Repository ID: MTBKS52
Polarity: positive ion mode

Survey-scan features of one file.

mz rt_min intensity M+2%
644.245 4.20 2.0e1 -
177.055 4.21 3.0e1 -
757.152 4.23 4.8e1 -
141.961 4.24 3.5e1 -
610.223 4.25 7.9e1 -
592.208 4.25 2.7e1 -
361.138 4.25 1.9e1 -
237.185 4.25 7.7e1 -
169.054 4.25 1.7e1 -
1245.142 4.28 5.5e1 -
1189.224 4.28 4.9e1 -
1212.199 4.28 3.7e1 -
633.081 4.29 5.8e1 -
529.010 4.29 3.5e1 -
646.045 4.29 1.5e1 -
1837.249 4.30 4.6e1 -
518.176 4.30 2.3e1 -
540.154 4.32 2.0e1 -
130.970 4.33 5.1e1 -
158.003 4.34 3.7e1 -
679.810 4.34 1.6e1 -
113.969 4.35 4.8e1 -
102.018 4.35 1.7e1 -
608.914 4.36 2.3e1 -
737.084 4.36 2.2e1 -
186.955 4.36 2.2e1 -
581.110 4.36 1.7e1 -
130.013 4.36 1.6e1 -
612.126 4.36 2.9e1 -
158.006 4.36 2.9e1 -
567.128 4.37 1.8e1 -
395.078 4.38 4.9e1 -
780.131 4.38 3.3e1 -
426.001 4.38 2.1e1 -
337.041 4.39 7.7e1 -
197.078 4.39 6.5e1 -
518.179 4.39 5.4e1 -
542.172 4.39 3.7e1 -
795.084 4.39 3.0e1 -
665.031 4.39 2.3e1 -
1465.186 4.41 4.1e1 -
809.119 4.41 3.7e1 -
841.052 4.41 5.4e1 -
785.134 4.41 4.3e1 -
771.133 4.41 3.9e1 -
373.231 4.41 3.2e1 -
843.058 4.41 2.6e1 -
647.117 4.42 8.0e1 -
1573.269 4.42 7.0e1 -
663.075 4.42 3.3e1 -
1305.144 4.42 2.2e1 -
177.055 4.42 2.0e1 -
801.126 4.43 6.7e1 -
651.571 4.43 1.6e1 -
433.105 4.44 1.9e1 -
804.366 4.46 3.1e1 -
158.007 4.46 2.8e1 -
209.077 4.47 2.3e1 -
737.028 4.47 6.6e1 -
610.109 4.47 1.5e1 -
611.123 4.48 6.9e1 -
496.189 4.49 7.2e1 -
235.180 4.49 1.9e1 -
113.969 4.50 5.6e1 -
339.057 4.51 2.2e1 -
111.990 4.51 1.7e1 -
130.968 4.52 4.9e1 -
514.875 4.52 3.1e1 -
715.088 4.52 7.4e1 -
654.095 4.52 5.5e1 -
186.956 4.56 3.2e1 -
496.187 4.57 8.4e1 -
771.974 4.57 2.8e1 -
637.144 4.57 1.5e1 -
496.194 4.57 8.4e1 -
577.116 4.58 4.4e1 -
141.962 4.61 3.7e1 -
370.224 4.62 6.0e1 -
363.129 4.62 5.4e1 -
582.111 4.62 3.8e1 -
356.207 4.62 2.9e1 -
433.994 4.64 2.7e1 -
312.114 4.65 7.3e1 -
539.189 4.65 5.9e1 -
594.114 4.66 6.1e1 -
609.137 4.66 5.9e1 -
165.054 4.68 3.4e1 -
303.049 4.69 1.7e1 -
111.026 4.70 2.5e1 -
130.013 4.70 1.5e1 -
557.127 4.72 5.1e1 -
316.038 4.72 4.2e1 -
316.031 4.73 3.0e1 -
111.991 4.73 1.5e1 -
831.170 4.74 6.1e1 -
433.994 4.74 1.8e1 -
130.967 4.74 4.3e1 -
578.126 4.74 3.2e1 -
709.201 4.74 2.2e1 -
145.932 4.75 1.6e1 -
